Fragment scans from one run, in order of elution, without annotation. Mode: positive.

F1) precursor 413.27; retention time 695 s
**MAIN PEAKS** 413.27
**OTHER PEAKS** 140.96; 189.02; 237.11; 239.12; 282.06; 301.14; 355.13; 411.19

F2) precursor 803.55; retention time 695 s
**MAIN PEAKS** 413.27; 414.27
**OTHER PEAKS** 158.96; 189.02; 226.95; 297.17; 301.14; 302.14; 329.25; 413.19; 430.91; 435.90; 669.18

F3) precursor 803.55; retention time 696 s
**MAIN PEAKS** 226.95; 413.27
**OTHER PEAKS** 90.98; 171.01; 206.15; 301.14; 302.13; 410.22; 412.27; 414.27; 415.27; 430.91; 634.91; 733.55

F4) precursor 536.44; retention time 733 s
**MAIN PEAKS** 119.09; 145.10; 147.12; 157.10; 159.12; 169.10; 444.38; 445.38; 536.44
**OTHER PEAKS** 107.09; 121.10; 133.10; 143.09; 161.13; 171.12; 172.13; 175.15; 177.16; 183.12; 184.12; 185.13; 197.13; 209.14; 212.16; 239.18; 267.21; 317.23; 446.39

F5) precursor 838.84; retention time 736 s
**MAIN PEAKS** 226.95
**OTHER PEAKS** 90.98; 119.19; 158.96; 189.08; 227.95; 232.90; 254.90; 265.96; 294.93; 301.22; 320.87; 352.90; 355.31; 362.93; 363.93; 430.91; 432.92; 498.90; 499.89; 566.89; 634.87; 702.86; 703.85; 770.85

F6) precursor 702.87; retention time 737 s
**MAIN PEAKS** 158.96; 226.95; 362.92; 430.91; 633.50
**OTHER PEAKS** 141.07; 227.95; 298.96; 363.94; 405.30; 420.88; 431.91; 563.49; 566.89; 634.51; 635.50; 700.34; 702.51; 702.56; 702.84

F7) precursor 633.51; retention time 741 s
**MAIN PEAKS** 158.96; 226.95; 362.93; 633.51
**OTHER PEAKS** 160.96; 184.90; 227.95; 230.93; 257.05; 294.94; 327.26; 355.28; 363.94; 383.31; 388.86; 399.28; 430.91; 431.92; 498.90; 596.74; 598.39

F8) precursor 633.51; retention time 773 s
**MAIN PEAKS** 226.95; 633.51
**OTHER PEAKS** 109.10; 111.12; 123.12; 137.06; 158.96; 164.04; 216.92; 272.34; 293.20; 355.29; 362.93; 364.93; 377.27; 383.32; 430.92; 498.90; 523.47; 524.48; 543.28; 545.45; 591.28; 631.50

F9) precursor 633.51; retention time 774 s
**MAIN PEAKS** 158.96; 633.51
**OTHER PEAKS** 95.09; 107.96; 109.10; 123.11; 125.13; 138.14; 161.02; 193.19; 221.23; 226.95; 265.96; 355.28; 356.29; 362.93; 377.27; 378.27; 383.32; 411.34; 430.91; 498.90; 499.89; 523.47; 524.48; 545.47; 631.51; 631.57

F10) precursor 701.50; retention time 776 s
**MAIN PEAKS** 158.96; 226.95; 633.51; 634.51
**OTHER PEAKS** 129.98; 159.97; 217.78; 228.95; 294.93; 327.26; 355.29; 362.93; 377.26; 383.31; 384.33; 430.91; 431.93; 498.90; 523.47; 524.48; 546.45; 566.89; 631.38; 633.42; 634.41; 635.51; 697.63; 701.48

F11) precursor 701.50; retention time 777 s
**MAIN PEAKS** 226.95; 633.51; 634.51
**OTHER PEAKS** 45.94; 158.96; 183.07; 211.21; 221.12; 239.24; 240.96; 294.93; 329.26; 355.28; 356.29; 362.93; 377.27; 383.31; 405.30; 430.92; 491.15; 523.48; 545.45; 635.51; 636.51; 698.48; 699.59; 701.43; 701.49

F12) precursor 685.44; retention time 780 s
**MAIN PEAKS** 685.44
**OTHER PEAKS** 226.95; 281.07; 388.85; 683.69; 685.34; 685.54

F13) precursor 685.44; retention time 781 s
**MAIN PEAKS** 685.44
**OTHER PEAKS** 158.97; 208.95; 226.95; 380.35; 384.33; 420.21; 549.33; 617.46; 683.41; 685.36; 685.54; 685.72

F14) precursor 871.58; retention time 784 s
**MAIN PEAKS** 533.26; 534.26; 592.27; 593.27; 594.28; 871.57
**OTHER PEAKS** 129.98; 158.97; 216.92; 226.95; 259.92; 262.11; 263.12; 263.16; 264.94; 267.16; 362.92; 366.90; 430.92; 465.21; 520.24; 533.33; 535.26; 595.27; 633.50; 634.51; 868.73; 871.77

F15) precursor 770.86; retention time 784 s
**MAIN PEAKS** 226.95; 633.51; 634.51
**OTHER PEAKS** 157.09; 158.96; 163.00; 211.21; 227.96; 355.28; 362.92; 368.88; 378.27; 384.32; 430.92; 498.91; 524.00; 566.89; 567.91; 634.88; 635.52

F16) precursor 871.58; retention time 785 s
**MAIN PEAKS** 533.26; 592.27; 593.28; 594.28; 871.57
**OTHER PEAKS** 135.00; 158.97; 197.98; 226.95; 246.12; 263.18; 265.14; 294.94; 329.17; 459.21; 460.22; 534.26; 535.25; 565.28; 595.29; 596.29; 632.81; 633.51; 790.72; 849.25; 869.49; 869.72; 871.75

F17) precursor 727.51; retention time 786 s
**MAIN PEAKS** 685.44; 686.44
**OTHER PEAKS** 321.24; 355.29; 658.63; 658.83; 659.52; 660.54; 661.52; 685.58; 685.77; 687.24; 687.44; 688.44; 725.71; 727.48

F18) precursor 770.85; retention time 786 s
**MAIN PEAKS** 226.95; 633.51; 634.51
**OTHER PEAKS** 154.27; 157.08; 158.97; 162.10; 209.60; 355.28; 362.93; 377.26; 383.34; 405.30; 430.91; 498.90; 545.45; 566.89; 634.89; 635.52; 767.72

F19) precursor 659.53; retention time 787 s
**MAIN PEAKS** 659.53
**OTHER PEAKS** 184.89; 225.09; 226.96; 237.23; 247.24; 252.88; 257.04; 265.26; 265.97; 355.29; 356.29; 403.28; 409.33; 410.34; 549.49; 572.48; 620.79; 657.38; 657.47; 657.55

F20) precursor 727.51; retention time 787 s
**MAIN PEAKS** 659.53; 685.44; 686.44
**OTHER PEAKS** 158.97; 193.10; 226.96; 293.13; 355.29; 409.33; 422.81; 549.50; 571.49; 660.53; 687.45; 703.44; 724.82; 725.61; 727.42; 727.48

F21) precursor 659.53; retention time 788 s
**MAIN PEAKS** 659.53
**OTHER PEAKS** 121.11; 135.12; 149.13; 265.26; 265.96; 355.28; 356.29; 362.92; 377.28; 409.33; 431.32; 444.20; 446.38; 549.49; 550.51; 645.50; 657.49; 657.61

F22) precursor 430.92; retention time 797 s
**MAIN PEAKS** 158.96; 226.95
**OTHER PEAKS** 227.96; 323.16; 429.33

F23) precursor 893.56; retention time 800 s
**MAIN PEAKS** 226.95; 539.24; 540.25
**OTHER PEAKS** 158.96; 216.92; 217.04; 217.93; 227.95; 230.25; 255.12; 256.13; 294.94; 362.93; 367.10; 420.88; 456.84; 538.23; 541.25; 542.24; 570.25; 594.49; 614.24; 615.25; 624.84; 634.51; 728.91; 893.56; 893.66

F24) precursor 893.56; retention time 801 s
**MAIN PEAKS** 539.24; 540.24; 893.55
**OTHER PEAKS** 181.09; 195.14; 200.95; 217.11; 226.95; 255.12; 329.24; 331.60; 352.91; 353.15; 362.93; 465.22; 493.11; 538.22; 541.24; 542.23; 542.27; 583.23; 593.36; 614.23; 624.84; 660.53; 751.68

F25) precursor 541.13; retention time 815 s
**MAIN PEAKS** 541.12
**OTHER PEAKS** 158.97; 193.45; 226.95; 243.94; 261.15; 265.97; 283.04; 471.22

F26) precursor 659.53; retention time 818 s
**MAIN PEAKS** 659.53
**OTHER PEAKS** 109.10; 129.99; 135.12; 158.97; 184.89; 216.92; 218.92; 221.99; 226.95; 227.95; 243.94; 252.88; 256.94; 336.21; 355.28; 356.29; 377.23; 388.86; 549.49; 657.53; 657.58; 659.44

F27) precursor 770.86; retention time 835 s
**MAIN PEAKS** 226.95; 498.91
**OTHER PEAKS** 158.96; 201.25; 230.92; 243.96; 252.88; 265.96; 294.93; 331.07; 362.93; 430.92; 499.91; 566.89; 634.88; 635.87; 702.86; 747.90; 770.50; 770.60; 770.75

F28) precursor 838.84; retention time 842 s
**MAIN PEAKS** 226.95
**OTHER PEAKS** 158.96; 163.00; 163.08; 191.03; 216.92; 242.92; 243.94; 255.09; 294.94; 301.23; 362.93; 430.91; 498.91; 503.24; 566.89; 568.91; 634.88; 702.86; 770.86; 838.76

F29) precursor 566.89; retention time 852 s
**MAIN PEAKS** 158.96; 226.95; 294.93; 362.92; 430.91
**OTHER PEAKS** 81.18; 90.98; 162.94; 207.03; 230.93; 289.86; 296.95; 300.89; 363.93; 431.91; 498.89; 542.95; 566.89

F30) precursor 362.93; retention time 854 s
**MAIN PEAKS** 158.96; 226.95
**OTHER PEAKS** 90.97; 161.99; 227.95; 294.94

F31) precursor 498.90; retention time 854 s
**MAIN PEAKS** 226.95; 362.92
**OTHER PEAKS** 90.98; 158.96; 159.97; 162.94; 164.92; 184.89; 188.11; 227.95; 230.92; 294.93; 295.94; 300.89; 362.97; 364.92; 430.91; 436.87; 498.91

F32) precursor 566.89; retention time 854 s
**MAIN PEAKS** 158.96; 226.95; 362.92; 430.91
**OTHER PEAKS** 159.97; 164.92; 227.95; 228.95; 230.92; 232.91; 294.94; 295.94; 300.89; 302.88; 360.85; 363.93; 431.92; 432.91; 434.89; 436.87; 498.90; 499.90; 504.84; 560.87; 565.12

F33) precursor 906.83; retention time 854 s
**MAIN PEAKS** 226.95; 362.92; 430.91; 634.87
**OTHER PEAKS** 158.96; 226.99; 227.95; 232.91; 242.92; 249.91; 294.94; 300.89; 363.93; 364.93; 424.89; 436.86; 498.89; 504.85; 566.88; 572.83; 636.38; 636.88; 640.83; 702.86; 770.84; 776.80; 838.82; 906.81

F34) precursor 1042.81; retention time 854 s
**MAIN PEAKS** 226.95; 362.93; 430.91
**OTHER PEAKS** 158.96; 227.95; 431.91; 498.90; 500.89; 566.88; 634.86; 640.83; 702.85; 770.85; 776.80; 779.59; 844.79; 906.81; 907.84; 908.82; 912.78; 970.78; 974.81; 977.78; 980.77; 1008.26; 1009.31; 1042.79; 1042.91

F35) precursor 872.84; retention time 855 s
**MAIN PEAKS** 226.95; 362.92; 430.91
**OTHER PEAKS** 158.96; 227.95; 228.96; 294.94; 327.00; 364.92; 431.91; 432.91; 436.86; 498.90; 566.89; 567.89; 572.84; 573.86; 634.87; 640.82; 641.84; 702.85; 703.85; 770.85; 776.80; 777.80; 838.83; 840.85; 872.79

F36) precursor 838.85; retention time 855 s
**MAIN PEAKS** 226.95; 362.92; 566.88
**OTHER PEAKS** 80.22; 90.97; 138.95; 158.96; 227.95; 232.90; 242.92; 255.99; 294.93; 300.89; 430.91; 431.91; 432.91; 498.90; 499.90; 504.86; 567.88; 634.87; 635.86; 702.86; 703.86; 704.85; 770.84; 776.79; 838.83

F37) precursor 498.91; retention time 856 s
**MAIN PEAKS** 226.95
**OTHER PEAKS** 50.44; 50.92; 70.43; 90.98; 148.05; 158.96; 159.97; 164.92; 222.86; 226.89; 227.95; 228.95; 230.92; 232.91; 294.94; 300.90; 304.24; 320.87; 357.59; 362.92; 363.93; 366.89; 430.91; 431.91; 436.87; 498.89

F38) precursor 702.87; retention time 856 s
**MAIN PEAKS** 158.96; 226.95; 362.92; 430.91
**OTHER PEAKS** 134.95; 138.79; 166.13; 189.96; 227.95; 294.94; 300.89; 363.94; 364.92; 430.50; 431.91; 432.92; 436.86; 498.89; 499.45; 499.90; 500.00; 500.90; 504.85; 566.88; 567.89; 634.87; 635.86; 702.86

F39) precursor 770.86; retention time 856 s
**MAIN PEAKS** 158.96; 226.95; 498.90
**OTHER PEAKS** 176.97; 218.92; 227.95; 228.96; 294.94; 300.89; 362.92; 363.97; 368.88; 368.92; 430.91; 431.91; 432.92; 438.87; 499.90; 504.86; 566.88; 567.88; 568.88; 572.83; 634.87; 635.87; 702.85; 703.85; 770.84

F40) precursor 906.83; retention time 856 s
**MAIN PEAKS** 226.95; 362.92; 430.91
**OTHER PEAKS** 158.96; 227.96; 294.94; 363.92; 366.73; 375.08; 431.92; 498.90; 500.90; 504.85; 566.88; 567.88; 634.87; 635.86; 702.86; 770.84; 771.83; 772.85; 776.77; 778.78; 838.83; 839.32; 840.36; 872.83; 906.82

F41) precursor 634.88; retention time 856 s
**MAIN PEAKS** 158.96; 226.95; 362.92; 430.91
**OTHER PEAKS** 63.70; 90.98; 159.97; 175.27; 220.92; 224.94; 227.95; 228.95; 232.91; 281.14; 294.93; 298.93; 300.89; 363.92; 364.92; 368.87; 431.92; 432.92; 498.90; 499.90; 566.88; 567.90; 634.87

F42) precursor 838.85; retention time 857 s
**MAIN PEAKS** 226.95
**OTHER PEAKS** 158.96; 227.95; 228.95; 294.93; 298.91; 300.89; 362.92; 363.93; 368.88; 430.91; 431.91; 436.86; 498.90; 504.88; 566.88; 567.89; 568.89; 634.87; 636.87; 702.85; 703.85; 704.85; 708.85; 770.85; 772.84; 776.79; 838.83

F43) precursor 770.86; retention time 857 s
**MAIN PEAKS** 226.95; 362.92; 430.91; 498.89
**OTHER PEAKS** 158.96; 227.95; 242.92; 294.93; 298.91; 363.92; 366.89; 368.88; 431.91; 432.92; 434.89; 498.96; 499.90; 500.88; 566.88; 567.89; 572.84; 634.87; 635.88; 640.82; 702.85; 703.85; 709.87; 770.84

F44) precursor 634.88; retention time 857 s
**MAIN PEAKS** 158.96; 226.95; 362.92; 430.91
**OTHER PEAKS** 90.98; 159.97; 176.97; 218.17; 226.89; 227.95; 228.95; 288.91; 294.94; 298.91; 300.89; 323.14; 363.93; 364.92; 368.88; 431.92; 432.91; 498.89; 498.95; 499.89; 566.88; 634.87

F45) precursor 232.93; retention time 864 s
**MAIN PEAKS** 140.92; 158.93; 214.92; 232.93
**OTHER PEAKS** 88.39; 96.93; 97.98; 104.91; 112.92; 125.99; 130.93; 152.92; 160.92; 176.61; 176.94; 185.02; 186.92; 192.88; 192.91; 194.95; 198.47; 198.94; 204.93; 216.95; 219.34; 220.87; 228.89; 233.12

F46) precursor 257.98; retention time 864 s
**MAIN PEAKS** 140.91; 158.93; 198.94; 214.92; 216.95; 232.93; 234.96; 250.94
**OTHER PEAKS** 112.92; 124.94; 151.93; 156.27; 160.96; 162.92; 170.95; 176.94; 186.92; 194.94; 197.03; 199.94; 200.93; 204.93; 215.92; 218.94; 233.94; 235.59; 238.88; 251.95

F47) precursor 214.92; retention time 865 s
**MAIN PEAKS** 132.90; 140.92; 143.99; 158.93; 186.92; 214.92
**OTHER PEAKS** 80.38; 95.92; 96.93; 112.92; 125.99; 128.50; 130.93; 144.91; 169.93; 170.93; 171.99; 175.90; 176.94; 180.93; 180.95; 183.11; 187.94; 194.95; 198.94; 199.15; 204.93; 214.97

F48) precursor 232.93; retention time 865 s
**MAIN PEAKS** 158.93; 214.92; 232.93
**OTHER PEAKS** 77.49; 125.98; 127.97; 130.93; 140.92; 161.64; 170.93; 176.88; 176.94; 186.92; 190.94; 191.95; 192.88; 194.95; 197.94; 204.93; 206.97; 207.46; 215.92; 215.95; 216.95; 218.45; 220.87; 222.91; 228.90

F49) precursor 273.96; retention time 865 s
**MAIN PEAKS** 140.92; 158.93; 186.92; 214.92; 232.93; 248.90; 250.94
**OTHER PEAKS** 130.93; 155.88; 156.89; 171.65; 176.94; 179.91; 194.95; 198.11; 204.93; 216.95; 222.94; 230.63; 232.89; 233.93; 234.93; 236.96; 248.94; 250.90; 251.02; 251.94; 258.94

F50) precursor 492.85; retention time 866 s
**MAIN PEAKS** 214.92; 232.93
**OTHER PEAKS** 156.89; 158.93; 170.93; 186.92; 188.92; 204.93; 216.95; 243.46; 250.94; 266.90; 268.95; 323.84; 344.87; 362.88; 368.85; 380.89; 380.92; 404.86; 409.41; 420.79; 424.59; 430.34; 463.85; 474.83; 476.21; 492.84

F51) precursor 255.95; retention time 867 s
**MAIN PEAKS** 158.93; 214.92; 232.93; 250.94
**OTHER PEAKS** 96.93; 130.94; 140.92; 152.92; 176.94; 179.93; 180.94; 186.92; 187.92; 197.92; 198.94; 209.45; 210.90; 215.90; 216.92; 216.95; 220.87; 227.95; 233.93; 234.93; 234.97; 236.93; 238.88; 251.94

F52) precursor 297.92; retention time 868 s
**MAIN PEAKS** 158.93; 214.92; 232.93; 250.94
**OTHER PEAKS** 140.92; 143.99; 170.93; 173.05; 176.94; 186.92; 192.88; 194.95; 204.93; 215.92; 216.95; 218.91; 220.87; 222.94; 233.93; 238.88; 238.91; 246.43; 252.93; 253.91; 254.93; 255.93; 256.90; 262.92

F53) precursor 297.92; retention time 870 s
**MAIN PEAKS** 158.93; 214.92; 232.93; 250.94
**OTHER PEAKS** 133.90; 140.92; 146.93; 170.93; 176.94; 186.92; 190.91; 198.94; 204.93; 210.89; 212.89; 215.92; 217.95; 222.94; 238.88; 240.89; 251.94; 255.94; 256.89; 261.40; 265.42; 268.95; 273.91; 274.91

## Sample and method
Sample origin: Cyanobacteria
Study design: Cultured Panamanian marine cyanobacterial assemblages were profiled by mass spectrometry for natural products.
Sample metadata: material: cultured marine cyanobacterial assemblage
Title: Cultured Panamanian Marine Cyanobacterial Assemblage
